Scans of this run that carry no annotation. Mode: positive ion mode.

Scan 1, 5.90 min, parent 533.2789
109.063 : 0.08
135.110 : 0.09
189.016 : 0.08
195.175 : 0.08
212.212 : 0.09
216.053 : 0.08
233.172 : 0.09
234.145 : 0.09
248.104 : 0.09
250.993 : 0.09
251.164 : 0.07
259.041 : 0.13
265.150 : 0.08
289.133 : 0.09
293.062 : 0.10
295.031 : 0.11
312.157 : 0.08
321.199 : 0.07
321.256 : 0.08
322.106 : 0.07
326.950 : 0.08
334.398 : 0.09
347.080 : 0.10
347.187 : 0.10
348.256 : 0.07
372.210 : 0.08
375.115 : 0.08
394.814 : 0.09
400.064 : 0.09
406.840 : 0.09
447.491 : 0.10
462.498 : 0.08
465.430 : 0.09
471.180 : 0.08
500.650 : 0.10
533.271 : 1.00

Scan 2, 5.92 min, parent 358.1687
130.027 : 0.29
138.022 : 0.35
140.984 : 0.30
145.073 : 0.33
145.101 : 0.53
147.033 : 0.29
156.035 : 0.55
161.130 : 0.53
163.049 : 0.30
168.033 : 0.31
173.012 : 0.28
186.099 : 0.30
189.013 : 0.46
189.129 : 0.33
191.019 : 0.28
191.036 : 0.40
195.104 : 0.88
203.019 : 0.38
204.109 : 0.28
217.037 : 0.37
225.027 : 0.30
228.056 : 0.32
229.056 : 0.29
244.005 : 0.34
254.125 : 0.30
265.981 : 0.30
267.112 : 0.32
269.132 : 0.31
276.131 : 0.54
277.140 : 0.96
293.051 : 1.00
298.072 : 0.31
311.063 : 0.80
317.170 : 0.30
342.194 : 0.30
358.164 : 0.29

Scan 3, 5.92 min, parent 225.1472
98.966 : 0.12
104.905 : 0.40
115.964 : 0.52
118.923 : 0.47
118.966 : 0.34
120.952 : 0.38
121.062 : 0.37
122.966 : 0.39
126.968 : 0.27
130.009 : 0.51
136.932 : 0.37
140.056 : 0.50
140.958 : 0.28
142.047 : 0.60
143.000 : 0.40
148.000 : 0.48
151.108 : 0.30
153.955 : 0.35
156.977 : 1.00
160.024 : 0.37
160.909 : 0.34
163.009 : 0.49
164.831 : 0.12
167.963 : 0.43
182.907 : 0.44
184.966 : 0.34
187.825 : 0.85
189.057 : 0.48
195.994 : 0.33
196.942 : 0.27
202.973 : 0.43
204.980 : 0.28
218.886 : 0.37

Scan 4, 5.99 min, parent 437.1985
113.996 : 0.74
121.068 : 0.65
124.938 : 0.57
139.074 : 0.47
149.058 : 0.50
156.967 : 0.46
174.958 : 0.51
193.087 : 0.69
198.888 : 0.46
210.182 : 0.50
213.002 : 1.00
221.097 : 0.76
227.050 : 0.59
233.103 : 0.57
251.139 : 0.62
262.139 : 0.60
265.173 : 0.51
289.066 : 0.50
295.189 : 0.53
299.159 : 0.76
303.115 : 0.62
304.126 : 0.53
307.115 : 0.44
311.262 : 0.60
325.147 : 0.63
330.939 : 0.44
333.203 : 0.59
333.239 : 0.60
354.896 : 0.49
361.280 : 0.53
381.025 : 0.56
382.881 : 0.62
402.960 : 0.66
435.187 : 0.54
435.248 : 0.57
435.427 : 0.79

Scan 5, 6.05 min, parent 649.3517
90.979 : 0.16
104.106 : 0.10
145.042 : 0.12
162.994 : 0.13
163.057 : 0.16
168.828 : 0.13
177.086 : 0.10
181.081 : 0.12
181.832 : 0.10
213.162 : 0.13
215.145 : 0.12
226.951 : 0.13
230.032 : 0.11
237.214 : 0.10
249.169 : 0.10
253.222 : 0.13
259.984 : 0.09
279.909 : 0.11
280.972 : 0.18
313.077 : 0.10
318.236 : 0.10
335.175 : 0.22
352.187 : 0.13
425.254 : 0.10
437.197 : 0.73
438.197 : 0.27
439.197 : 0.18
455.154 : 0.15
473.006 : 0.13
478.872 : 0.14
495.025 : 0.13
510.934 : 0.10
534.756 : 0.15
544.340 : 0.11
647.402 : 0.11
649.343 : 1.00

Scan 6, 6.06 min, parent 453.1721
124.949 : 0.56
133.070 : 0.50
140.984 : 0.34
151.111 : 0.37
152.057 : 0.42
156.039 : 0.54
184.066 : 0.38
214.926 : 0.32
215.139 : 0.38
229.015 : 0.39
243.878 : 0.38
256.065 : 0.43
259.112 : 0.59
262.258 : 0.41
265.047 : 0.39
271.151 : 0.34
285.874 : 0.45
291.192 : 0.32
293.056 : 0.39
309.155 : 0.35
311.058 : 0.48
316.842 : 0.39
331.215 : 0.40
354.885 : 0.51
366.813 : 0.33
374.268 : 0.32
387.894 : 0.37
393.148 : 0.37
397.243 : 0.33
402.169 : 0.44
406.997 : 0.43
409.446 : 0.53
413.265 : 0.48
424.865 : 0.34
451.263 : 0.37
453.168 : 1.00

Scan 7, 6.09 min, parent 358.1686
109.068 : 0.22
111.085 : 0.25
124.987 : 0.22
133.102 : 0.25
147.032 : 0.49
158.994 : 0.43
163.146 : 0.23
177.041 : 0.27
187.046 : 0.23
191.025 : 0.23
193.074 : 0.22
199.032 : 0.22
201.009 : 0.27
209.049 : 0.34
217.117 : 0.28
218.180 : 0.26
219.052 : 0.32
237.021 : 0.23
237.063 : 0.46
238.036 : 0.25
253.190 : 0.23
275.973 : 0.24
277.139 : 0.85
279.013 : 0.23
289.164 : 0.23
293.053 : 1.00
294.062 : 0.25
294.294 : 0.29
297.042 : 0.24
307.146 : 0.28
311.065 : 0.52
313.214 : 0.22
317.173 : 0.32
319.184 : 0.24
321.049 : 0.22
349.153 : 0.23

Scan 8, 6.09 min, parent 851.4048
104.106 : 0.32
106.056 : 0.25
157.090 : 0.28
197.074 : 0.23
241.073 : 0.24
247.165 : 0.20
313.186 : 0.30
319.156 : 0.27
321.207 : 0.32
344.099 : 0.30
402.796 : 0.30
405.229 : 0.33
408.395 : 0.23
433.084 : 0.27
435.315 : 0.24
436.134 : 0.36
437.195 : 0.82
438.035 : 0.25
438.195 : 1.00
438.277 : 0.40
441.199 : 0.20
513.776 : 0.25
517.219 : 0.26
533.264 : 0.27
535.276 : 0.30
545.208 : 0.23
626.207 : 0.30
671.953 : 0.20
688.245 : 0.26
708.134 : 0.56
740.821 : 0.19
749.666 : 0.20
761.352 : 0.27
776.922 : 0.24
808.004 : 0.39
808.998 : 0.20

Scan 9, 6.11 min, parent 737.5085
115.044 : 0.16
164.931 : 0.14
275.118 : 0.16
294.181 : 0.16
294.308 : 0.11
322.175 : 0.15
344.819 : 0.12
353.080 : 0.10
402.046 : 0.14
421.119 : 0.11
426.495 : 0.11
429.266 : 0.13
437.197 : 0.18
437.232 : 0.12
440.827 : 0.13
470.171 : 0.11
503.162 : 0.15
508.336 : 0.13
509.279 : 0.11
519.889 : 0.11
533.272 : 0.14
555.143 : 0.12
562.747 : 0.15
584.377 : 0.11
619.408 : 0.11
620.364 : 0.12
626.760 : 0.13
635.049 : 0.10
666.906 : 0.12
694.399 : 0.11
716.250 : 0.13
718.463 : 0.11
734.427 : 0.12
735.361 : 0.14
735.846 : 0.11
737.503 : 1.00

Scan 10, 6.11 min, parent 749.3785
175.095 : 0.07
230.164 : 0.07
259.058 : 0.09
263.985 : 0.11
282.137 : 0.12
293.172 : 0.08
298.058 : 0.12
333.159 : 0.08
337.098 : 0.13
350.225 : 0.08
355.196 : 0.12
370.236 : 0.11
393.188 : 0.08
412.036 : 0.14
415.218 : 0.09
422.239 : 0.08
423.242 : 0.12
437.197 : 0.08
437.257 : 0.08
439.204 : 0.08
447.256 : 0.07
453.173 : 0.10
456.356 : 0.07
463.188 : 0.10
491.683 : 0.09
520.652 : 0.11
521.897 : 0.08
546.231 : 0.11
549.231 : 0.09
563.125 : 0.09
575.204 : 0.08
587.320 : 0.09
624.719 : 0.12
645.974 : 0.11
681.464 : 0.12
749.370 : 1.00

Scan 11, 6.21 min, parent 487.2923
120.083 : 0.30
126.064 : 0.42
133.061 : 0.29
172.991 : 0.32
173.051 : 0.46
209.098 : 0.28
217.187 : 0.31
219.204 : 0.24
227.125 : 0.33
240.014 : 0.29
261.032 : 0.31
264.156 : 0.29
270.175 : 0.24
273.173 : 0.32
279.150 : 0.32
314.153 : 0.26
317.029 : 0.31
320.148 : 0.27
343.183 : 0.27
343.231 : 0.24
357.243 : 0.42
359.787 : 0.31
363.185 : 0.31
365.666 : 0.43
367.198 : 0.26
368.889 : 0.38
393.823 : 0.29
401.184 : 0.31
406.957 : 0.38
414.475 : 0.25
416.349 : 0.25
418.220 : 0.30
447.298 : 0.26
469.303 : 0.24
470.218 : 0.27
487.285 : 1.00

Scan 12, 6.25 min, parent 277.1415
97.029 : 0.18
105.070 : 0.27
107.054 : 0.18
109.024 : 0.17
112.993 : 0.19
121.062 : 0.18
125.002 : 0.22
126.966 : 0.18
131.002 : 1.00
133.003 : 0.25
134.061 : 0.24
143.005 : 0.24
147.030 : 0.44
149.005 : 0.17
149.027 : 0.21
156.035 : 0.41
161.000 : 0.22
162.945 : 0.18
166.915 : 0.23
177.009 : 0.30
191.028 : 0.25
198.958 : 0.19
203.025 : 0.26
217.035 : 0.20
218.906 : 0.17
227.061 : 0.22
228.925 : 0.18
233.130 : 0.18
236.944 : 0.20
242.931 : 0.18
244.929 : 0.18
248.942 : 0.31
251.000 : 0.18
252.965 : 0.20
254.957 : 0.18
275.153 : 0.18

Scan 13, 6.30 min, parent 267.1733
95.088 : 0.16
98.887 : 0.16
98.986 : 1.00
102.893 : 0.15
105.068 : 0.17
133.038 : 0.18
133.059 : 0.14
134.957 : 0.18
135.117 : 0.12
137.090 : 0.13
139.013 : 0.15
156.093 : 0.18
157.067 : 0.21
158.195 : 0.20
158.943 : 0.18
163.108 : 0.12
169.064 : 0.17
181.065 : 0.18
183.055 : 0.19
187.048 : 0.14
190.063 : 0.15
211.066 : 0.13
213.072 : 0.14
217.059 : 0.07
219.087 : 0.15
247.027 : 0.14
258.043 : 0.09
261.150 : 0.17
265.134 : 0.19
265.267 : 0.08

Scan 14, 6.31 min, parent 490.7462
66.882 : 0.41
149.138 : 0.38
154.083 : 0.47
173.127 : 0.39
180.065 : 0.49
184.066 : 0.40
205.052 : 0.48
207.037 : 0.38
210.064 : 0.38
225.108 : 0.49
227.095 : 0.62
239.240 : 0.45
242.288 : 0.49
244.133 : 0.38
245.114 : 0.53
249.181 : 0.38
265.040 : 0.39
279.035 : 0.47
285.120 : 0.57
289.164 : 0.54
291.002 : 0.41
291.167 : 0.53
319.174 : 0.43
345.048 : 0.43
350.970 : 0.40
360.845 : 0.43
380.676 : 0.38
383.161 : 0.47
389.451 : 0.53
398.708 : 0.58
404.909 : 0.59
430.855 : 0.39
448.246 : 0.46
448.773 : 0.44
462.191 : 0.39
488.347 : 1.00

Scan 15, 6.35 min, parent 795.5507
177.118 : 0.14
260.154 : 0.04
265.196 : 0.04
279.123 : 0.13
282.224 : 0.13
289.147 : 0.15
372.169 : 0.11
373.222 : 0.06
391.276 : 0.12
407.170 : 0.06
408.243 : 0.09
410.248 : 0.13
414.873 : 0.11
422.202 : 0.16
433.225 : 0.12
438.185 : 0.08
479.181 : 0.12
493.233 : 0.12
501.298 : 0.08
521.287 : 0.07
531.250 : 0.06
537.286 : 0.08
601.244 : 0.11
622.865 : 0.08
640.175 : 0.07
655.290 : 0.11
659.684 : 0.18
667.158 : 0.04
682.956 : 0.11
730.785 : 0.07
732.168 : 0.08
737.181 : 0.14
766.500 : 0.08
770.009 : 0.09
793.570 : 0.13
795.549 : 1.00

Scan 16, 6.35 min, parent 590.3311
104.108 : 0.37
110.068 : 0.39
146.985 : 0.48
184.077 : 0.42
185.131 : 0.29
192.176 : 0.36
207.998 : 0.31
210.084 : 0.28
226.085 : 0.43
251.092 : 0.34
253.152 : 0.31
258.280 : 0.36
267.154 : 0.33
284.120 : 0.28
289.151 : 0.28
293.063 : 0.32
322.250 : 0.35
348.209 : 0.39
359.173 : 0.41
370.156 : 0.33
371.110 : 0.31
386.265 : 0.28
407.166 : 0.28
407.254 : 0.34
409.112 : 0.34
410.829 : 0.30
472.807 : 0.30
514.241 : 0.39
515.831 : 0.30
527.280 : 0.28
528.323 : 0.40
531.245 : 1.00
532.269 : 0.83
533.249 : 0.38
556.400 : 0.32
587.855 : 0.29

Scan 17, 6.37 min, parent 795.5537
184.074 : 0.76
198.998 : 0.61
236.105 : 0.61
265.164 : 0.65
305.067 : 0.76
307.070 : 0.53
321.047 : 0.71
322.007 : 0.84
351.265 : 0.80
367.190 : 0.73
383.107 : 0.82
404.200 : 1.00
405.172 : 0.65
421.113 : 0.80
428.507 : 0.71
450.288 : 0.69
485.173 : 0.76
491.202 : 0.78
506.135 : 0.71
517.269 : 0.55
521.447 : 1.00
539.521 : 0.73
564.528 : 0.63
578.579 : 0.61
587.316 : 0.84
587.406 : 0.98
600.283 : 0.73
611.300 : 0.76
640.880 : 0.76
649.033 : 0.61
665.909 : 0.69
682.680 : 0.69
702.621 : 0.76
750.321 : 0.61
751.417 : 0.78
792.416 : 0.55

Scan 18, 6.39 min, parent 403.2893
93.070 : 0.52
105.073 : 0.50
117.070 : 0.63
130.999 : 0.44
135.077 : 0.48
135.114 : 0.46
139.885 : 0.44
145.099 : 0.86
147.115 : 0.41
151.103 : 0.48
165.127 : 0.52
169.102 : 0.47
172.123 : 0.53
175.073 : 0.44
175.144 : 1.00
185.099 : 0.45
199.113 : 0.42
203.132 : 0.47
213.159 : 0.46
227.179 : 0.41
237.171 : 0.43
252.001 : 0.59
269.220 : 0.65
277.901 : 0.54
279.133 : 0.49
281.249 : 0.50
293.100 : 0.49
293.243 : 0.41
295.210 : 0.48
297.104 : 0.53
305.186 : 0.47
308.089 : 0.41
314.850 : 0.47
335.152 : 0.47
358.203 : 0.44
367.194 : 0.61

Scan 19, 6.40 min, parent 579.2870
99.986 : 0.23
149.026 : 0.30
155.018 : 0.25
157.010 : 0.25
173.135 : 0.30
180.102 : 0.23
194.029 : 0.23
226.034 : 0.24
230.986 : 0.24
250.011 : 0.23
261.157 : 0.26
263.232 : 0.23
264.153 : 0.29
271.118 : 0.26
275.154 : 0.25
279.918 : 0.23
280.115 : 0.22
293.127 : 0.27
301.103 : 0.25
310.188 : 0.22
311.150 : 0.27
316.261 : 0.25
318.118 : 0.23
341.048 : 0.47
353.267 : 1.00
354.267 : 0.47
371.267 : 0.32
401.116 : 0.23
411.357 : 0.25
424.245 : 0.23
444.730 : 0.27
450.194 : 0.24
455.221 : 0.30
481.969 : 0.28
577.328 : 0.36
577.382 : 0.27

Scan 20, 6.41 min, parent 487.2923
104.112 : 0.06
132.106 : 0.07
153.023 : 0.09
173.966 : 0.05
182.059 : 0.10
185.039 : 0.11
203.024 : 0.08
211.089 : 0.07
222.882 : 0.06
239.127 : 0.07
251.240 : 0.08
265.147 : 0.05
275.147 : 0.07
277.181 : 0.06
280.255 : 0.06
301.131 : 0.07
301.159 : 0.06
311.297 : 0.06
324.283 : 0.05
325.232 : 0.06
326.235 : 0.05
335.189 : 0.05
344.882 : 0.06
359.142 : 0.05
379.984 : 0.05
389.192 : 0.06
391.248 : 0.07
417.134 : 0.08
430.854 : 0.10
435.286 : 0.07
446.856 : 0.06
465.113 : 0.06
465.190 : 0.05
470.270 : 0.05
472.274 : 0.06
487.287 : 1.00

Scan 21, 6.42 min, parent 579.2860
104.108 : 0.27
144.020 : 0.24
149.016 : 0.27
149.128 : 0.33
174.134 : 0.25
206.991 : 0.29
209.084 : 0.33
219.136 : 0.28
221.100 : 0.24
230.996 : 0.30
235.097 : 0.28
241.979 : 0.30
249.011 : 0.27
252.132 : 0.28
267.102 : 0.27
269.135 : 0.25
301.145 : 0.24
302.139 : 0.24
305.137 : 0.32
313.216 : 0.30
322.264 : 0.30
323.279 : 0.27
341.030 : 0.38
341.061 : 0.35
343.051 : 0.31
344.405 : 0.28
349.089 : 0.25
353.271 : 1.00
365.133 : 0.32
395.280 : 0.24
468.338 : 0.25
481.316 : 0.28
519.240 : 0.25
525.285 : 0.25
576.904 : 0.31
577.389 : 0.44

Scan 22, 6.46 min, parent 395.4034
123.043 : 0.34
135.022 : 0.45
138.059 : 0.37
139.076 : 0.28
140.146 : 1.00
141.031 : 0.36
141.144 : 0.34
157.009 : 0.34
169.081 : 0.34
180.094 : 0.43
181.990 : 0.30
183.143 : 0.35
185.093 : 0.45
190.164 : 0.34
195.097 : 0.50
203.030 : 0.43
215.063 : 0.33
225.119 : 0.34
231.101 : 0.53
246.964 : 0.33
254.843 : 0.36
257.107 : 0.42
278.179 : 0.33
279.156 : 0.39
285.070 : 0.35
285.110 : 0.39
286.306 : 0.28
291.273 : 0.28
306.215 : 0.30
315.882 : 0.34
319.216 : 0.30
325.160 : 0.28
337.159 : 0.30
353.895 : 0.30
393.215 : 0.34
393.333 : 0.30

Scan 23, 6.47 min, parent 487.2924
104.106 : 0.60
117.087 : 0.70
124.995 : 0.81
175.073 : 0.74
178.099 : 0.87
183.076 : 0.60
199.026 : 0.70
201.044 : 0.72
215.037 : 0.66
233.078 : 0.64
240.039 : 0.91
245.073 : 0.68
249.118 : 0.81
250.156 : 0.66
253.101 : 0.60
279.166 : 0.75
280.258 : 0.66
281.101 : 0.66
289.152 : 0.74
293.158 : 0.79
303.085 : 0.70
313.270 : 0.62
314.056 : 0.75
316.863 : 0.98
355.064 : 0.70
360.187 : 0.55
374.048 : 0.83
379.779 : 0.75
381.145 : 0.70
392.820 : 0.75
398.855 : 0.68
401.168 : 0.58
427.835 : 1.00
428.858 : 0.72
469.255 : 0.58
487.297 : 0.94

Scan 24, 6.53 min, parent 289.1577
91.053 : 0.37
95.088 : 0.51
97.992 : 0.40
100.992 : 0.55
104.112 : 0.47
108.895 : 0.52
112.989 : 0.39
119.012 : 0.44
131.003 : 0.83
133.004 : 0.39
133.066 : 0.38
133.089 : 1.00
136.927 : 0.45
137.002 : 0.38
139.035 : 0.52
151.045 : 0.44
159.953 : 0.42
160.135 : 0.42
162.085 : 0.38
162.943 : 0.38
169.038 : 0.46
177.030 : 0.39
178.011 : 0.41
180.003 : 0.41
181.041 : 0.47
191.033 : 0.47
191.071 : 0.40
196.039 : 0.40
198.975 : 0.56
214.023 : 0.51
223.108 : 0.39
229.055 : 0.38
233.087 : 0.47
261.933 : 0.41
266.939 : 0.37
277.911 : 0.37

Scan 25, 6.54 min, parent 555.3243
122.970 : 0.03
123.116 : 0.03
160.034 : 0.03
168.075 : 0.05
177.027 : 0.11
233.091 : 0.29
234.091 : 0.05
239.236 : 0.06
251.103 : 0.05
289.153 : 1.00
290.155 : 0.21
291.114 : 0.03
291.156 : 0.08
293.175 : 0.07
302.137 : 0.03
306.115 : 0.03
307.167 : 0.13
313.274 : 0.05
324.978 : 0.03
448.170 : 0.03
552.843 : 0.03

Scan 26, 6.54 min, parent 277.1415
94.018 : 0.22
95.086 : 0.41
98.977 : 0.49
104.909 : 0.25
105.022 : 0.26
105.073 : 0.26
107.083 : 0.25
109.101 : 0.22
110.013 : 0.24
118.033 : 0.23
119.086 : 0.24
122.030 : 0.28
126.026 : 0.24
131.002 : 1.00
139.139 : 0.29
140.986 : 0.31
147.030 : 0.45
149.020 : 0.56
156.035 : 0.81
158.995 : 0.37
162.093 : 0.29
181.068 : 0.26
188.043 : 0.26
191.025 : 0.23
198.098 : 0.30
204.024 : 0.26
219.016 : 0.37
231.124 : 0.24
233.029 : 0.23
234.951 : 0.35
251.045 : 0.31
257.966 : 0.22
258.123 : 0.26
260.922 : 0.26
261.076 : 0.23
261.131 : 0.28

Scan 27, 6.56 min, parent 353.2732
91.059 : 0.41
104.053 : 0.34
107.087 : 0.74
109.066 : 0.38
109.101 : 0.33
117.079 : 0.43
119.116 : 0.35
121.101 : 1.00
122.107 : 0.34
126.863 : 0.36
131.085 : 0.30
133.100 : 0.34
138.907 : 0.35
149.092 : 0.39
149.136 : 0.41
151.148 : 0.31
157.102 : 0.51
163.116 : 0.42
170.992 : 0.30
173.130 : 0.50
186.138 : 0.39
195.103 : 0.30
203.022 : 0.30
217.190 : 0.37
222.936 : 0.38
228.020 : 0.33
235.119 : 0.39
242.279 : 0.50
265.131 : 0.30
267.164 : 0.33
280.912 : 0.42
303.013 : 0.37
310.957 : 0.30
322.382 : 0.34
341.243 : 0.31
351.231 : 0.33

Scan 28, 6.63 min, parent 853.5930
175.134 : 0.25
185.942 : 0.34
209.075 : 0.23
265.034 : 0.22
275.170 : 0.29
281.218 : 0.31
289.154 : 0.27
297.127 : 0.28
366.161 : 0.26
374.903 : 0.23
438.310 : 0.25
448.384 : 0.21
452.888 : 0.21
457.376 : 0.38
509.036 : 0.25
539.280 : 0.26
557.320 : 0.28
608.311 : 0.23
648.018 : 0.22
654.270 : 0.24
672.772 : 0.20
674.286 : 0.22
687.957 : 0.26
693.240 : 0.28
719.459 : 0.28
722.746 : 0.24
722.896 : 0.28
758.317 : 0.27
775.059 : 0.22
781.166 : 0.29
791.636 : 0.22
809.012 : 0.20
839.708 : 0.22
839.956 : 0.28
851.393 : 0.24
853.582 : 1.00

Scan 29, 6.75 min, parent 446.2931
97.061 : 0.23
138.097 : 0.24
153.131 : 0.23
155.071 : 0.27
162.945 : 0.30
180.180 : 0.24
181.094 : 0.26
203.104 : 0.24
207.100 : 0.27
211.127 : 0.34
223.016 : 0.25
237.119 : 0.27
263.161 : 0.24
270.172 : 0.32
271.954 : 0.27
283.181 : 0.25
295.189 : 0.23
338.166 : 0.32
341.898 : 0.23
357.172 : 0.27
357.210 : 0.23
359.282 : 0.23
362.859 : 0.26
365.134 : 0.27
367.145 : 0.23
384.169 : 0.27
388.160 : 0.26
399.193 : 0.24
403.156 : 0.23
405.213 : 0.26
407.142 : 0.31
426.224 : 0.27
436.005 : 0.25
438.187 : 0.21
444.317 : 0.26
446.292 : 1.00

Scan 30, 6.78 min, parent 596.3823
104.106 : 0.26
124.996 : 0.21
141.057 : 0.19
184.073 : 1.00
185.072 : 0.33
186.067 : 0.21
198.081 : 0.17
205.120 : 0.18
206.963 : 0.19
207.996 : 0.32
240.089 : 0.17
246.153 : 0.20
249.087 : 0.17
264.970 : 0.19
282.977 : 0.26
283.986 : 0.19
291.114 : 0.21
295.137 : 0.19
295.237 : 0.20
300.994 : 0.40
319.117 : 0.20
321.133 : 0.21
359.157 : 0.18
365.146 : 0.17
369.228 : 0.26
369.255 : 0.19
413.298 : 0.23
471.769 : 0.18
509.232 : 0.18
509.265 : 0.29
523.335 : 0.20
535.235 : 0.19
535.291 : 0.32
536.266 : 0.26
558.812 : 0.20
596.380 : 0.87

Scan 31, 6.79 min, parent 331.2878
95.085 : 0.40
104.104 : 0.36
107.969 : 0.42
109.068 : 0.35
112.991 : 0.49
123.078 : 0.38
125.000 : 0.36
133.068 : 0.38
136.934 : 0.88
139.041 : 0.44
141.048 : 0.42
145.068 : 0.51
151.108 : 0.45
154.947 : 0.44
162.946 : 0.34
163.004 : 0.35
166.062 : 0.80
174.074 : 0.59
180.959 : 0.35
181.094 : 0.41
184.074 : 1.00
210.006 : 0.47
210.971 : 0.42
222.022 : 0.45
222.999 : 0.44
224.052 : 0.41
224.159 : 0.35
227.032 : 0.41
233.094 : 0.73
234.878 : 0.40
239.990 : 0.47
258.085 : 0.42
269.097 : 0.44
276.053 : 0.50
298.086 : 0.38
331.287 : 0.38

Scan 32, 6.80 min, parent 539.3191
104.107 : 1.00
133.063 : 0.14
140.998 : 0.14
141.140 : 0.13
149.024 : 0.14
184.073 : 0.12
202.985 : 0.13
207.178 : 0.15
211.046 : 0.16
213.109 : 0.14
233.112 : 0.15
281.139 : 0.15
295.210 : 0.20
296.209 : 0.15
312.158 : 0.18
317.033 : 0.13
326.095 : 0.14
336.251 : 0.14
389.306 : 0.15
390.938 : 0.14
414.829 : 0.14
442.483 : 0.17
445.268 : 0.69
446.272 : 0.32
447.788 : 0.14
451.289 : 0.15
451.894 : 0.13
481.253 : 0.13
482.367 : 0.25
483.357 : 0.24
499.286 : 0.14
504.347 : 0.13
533.413 : 0.13
535.242 : 0.14
537.342 : 0.57
539.320 : 0.19

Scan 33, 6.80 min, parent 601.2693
101.060 : 0.19
104.103 : 0.20
135.080 : 0.20
207.132 : 0.14
256.017 : 0.17
260.087 : 0.19
281.182 : 0.14
286.308 : 0.14
300.970 : 0.15
305.175 : 0.16
307.108 : 0.16
322.275 : 0.16
334.050 : 0.17
335.069 : 0.14
341.308 : 0.28
373.257 : 0.14
389.082 : 0.17
390.293 : 0.17
407.737 : 0.18
425.255 : 0.17
427.713 : 0.17
445.267 : 0.16
446.861 : 0.17
471.791 : 0.21
482.364 : 0.25
488.749 : 0.15
491.269 : 0.22
504.347 : 0.30
505.338 : 0.16
530.164 : 0.14
538.329 : 0.15
539.355 : 0.19
554.168 : 0.14
565.787 : 0.15
597.245 : 0.16
601.267 : 1.00

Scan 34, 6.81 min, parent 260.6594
104.108 : 0.56
105.069 : 0.22
106.107 : 0.19
112.993 : 0.57
118.931 : 0.20
124.999 : 0.32
130.025 : 0.24
131.002 : 0.33
136.931 : 0.41
139.029 : 0.22
142.120 : 0.21
150.041 : 0.19
154.942 : 0.29
162.946 : 0.78
164.132 : 0.17
166.065 : 0.18
169.105 : 0.20
174.947 : 0.20
180.954 : 0.29
181.027 : 0.22
181.070 : 0.19
184.073 : 1.00
192.959 : 0.27
198.965 : 0.26
210.968 : 0.24
216.066 : 0.20
227.020 : 0.19
230.134 : 0.19
230.980 : 0.21
236.947 : 0.19
240.027 : 0.29
240.132 : 0.22
244.946 : 0.18
254.996 : 0.33
258.039 : 0.20

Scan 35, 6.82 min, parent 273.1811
104.107 : 1.00
112.134 : 0.47
112.991 : 0.51
119.086 : 0.51
123.081 : 0.62
125.040 : 0.70
133.077 : 0.58
136.053 : 0.46
150.967 : 0.62
156.967 : 0.47
170.051 : 0.60
174.984 : 0.74
176.983 : 0.53
183.001 : 0.69
185.118 : 0.54
195.001 : 0.53
201.084 : 0.59
204.001 : 0.46
204.254 : 0.64
206.036 : 0.54
210.968 : 0.58
212.969 : 0.68
216.936 : 0.50
217.018 : 0.62
220.054 : 0.59
220.092 : 0.73
222.994 : 0.67
224.064 : 0.60
225.003 : 0.58
232.125 : 0.64
236.050 : 0.50
240.030 : 0.65
252.947 : 0.50
264.063 : 0.47
271.312 : 0.95

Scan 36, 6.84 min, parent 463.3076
91.055 : 0.09
122.041 : 0.13
125.000 : 0.11
125.091 : 0.10
127.036 : 0.11
133.100 : 0.10
135.080 : 0.10
136.049 : 0.10
142.028 : 0.10
150.069 : 0.50
151.074 : 0.13
153.092 : 0.11
157.120 : 0.10
168.077 : 0.85
180.180 : 0.09
185.099 : 0.12
195.098 : 0.12
217.065 : 0.10
246.990 : 0.11
279.177 : 0.10
292.309 : 0.19
293.308 : 0.10
297.128 : 0.12
323.129 : 0.12
359.289 : 0.09
398.721 : 0.13
404.240 : 0.13
414.999 : 0.15
415.271 : 0.10
419.194 : 0.11
430.256 : 0.11
448.356 : 0.17
449.357 : 0.11
460.246 : 0.10
461.282 : 0.14
463.304 : 1.00

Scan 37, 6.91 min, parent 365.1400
105.073 : 0.42
107.046 : 0.49
108.093 : 0.41
111.045 : 0.40
121.104 : 0.62
136.925 : 0.43
139.003 : 0.37
154.031 : 0.41
164.920 : 0.43
177.134 : 0.45
179.153 : 1.00
181.124 : 0.41
184.888 : 0.46
185.021 : 0.43
193.085 : 0.38
199.049 : 0.38
209.110 : 0.45
215.174 : 0.48
216.171 : 0.48
225.150 : 0.44
225.909 : 0.59
239.088 : 0.41
240.904 : 0.40
243.922 : 0.44
249.906 : 0.51
261.083 : 0.41
270.931 : 0.40
271.902 : 0.41
283.125 : 0.55
288.137 : 0.42
303.897 : 0.44
318.914 : 0.49
331.251 : 0.38
335.058 : 0.40
345.207 : 0.47
363.244 : 0.38

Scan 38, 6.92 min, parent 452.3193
98.865 : 0.21
98.986 : 0.23
99.990 : 0.22
104.106 : 0.28
121.097 : 0.20
123.074 : 0.24
143.112 : 0.22
147.115 : 0.28
151.116 : 0.20
162.103 : 0.21
173.028 : 0.23
181.113 : 0.24
192.038 : 0.28
207.095 : 0.24
209.156 : 0.27
251.095 : 0.21
280.298 : 1.00
280.344 : 0.25
281.303 : 0.37
291.318 : 0.22
294.882 : 0.23
298.308 : 0.25
299.317 : 0.22
307.098 : 0.24
307.161 : 0.24
310.231 : 0.26
337.200 : 0.21
359.048 : 0.24
378.303 : 0.25
379.248 : 0.21
380.276 : 0.23
389.263 : 0.25
409.052 : 0.22
433.180 : 0.24
435.324 : 0.22
450.286 : 0.21

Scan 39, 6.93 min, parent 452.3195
91.883 : 0.21
97.104 : 0.18
111.116 : 0.21
113.025 : 0.17
119.084 : 0.18
121.103 : 0.16
123.114 : 0.18
133.098 : 0.17
135.057 : 0.20
155.004 : 0.18
163.146 : 0.21
165.084 : 0.18
183.057 : 0.18
219.089 : 0.19
226.076 : 0.19
244.096 : 0.17
251.130 : 0.18
271.216 : 0.16
279.695 : 0.20
280.300 : 1.00
281.303 : 0.19
290.838 : 0.16
298.311 : 0.21
318.047 : 0.26
332.216 : 0.21
335.175 : 0.17
335.226 : 0.20
350.881 : 0.17
365.141 : 0.17
366.245 : 0.18
383.161 : 0.17
392.280 : 0.16
405.221 : 0.17
419.179 : 0.20
421.107 : 0.16
432.380 : 0.17

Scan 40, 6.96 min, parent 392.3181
113.937 : 0.30
114.056 : 0.29
118.063 : 0.30
119.084 : 0.29
121.099 : 0.35
123.045 : 0.30
149.021 : 1.00
153.045 : 0.26
164.114 : 0.33
167.100 : 0.26
178.088 : 0.23
188.240 : 0.34
191.162 : 0.30
206.053 : 0.23
217.126 : 0.32
225.039 : 0.31
225.081 : 0.23
228.874 : 0.32
236.166 : 0.29
236.922 : 0.33
241.061 : 0.30
247.162 : 0.26
251.098 : 0.23
255.002 : 0.28
281.208 : 0.30
302.843 : 0.25
318.882 : 0.37
325.179 : 0.36
326.889 : 0.28
329.124 : 0.27
332.233 : 0.26
333.166 : 0.31
344.202 : 0.23
356.912 : 0.36
363.215 : 0.26
364.283 : 0.51

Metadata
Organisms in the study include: Acropora, Porites
Acquired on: maXis
Transect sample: B
Setting: Malden island
Material: coral or algae tissue disc
Extract: 70% methanol
Method: maXis qTOF positive mode
Study: Southern Line Islands Coral Interactions metabolome
Repository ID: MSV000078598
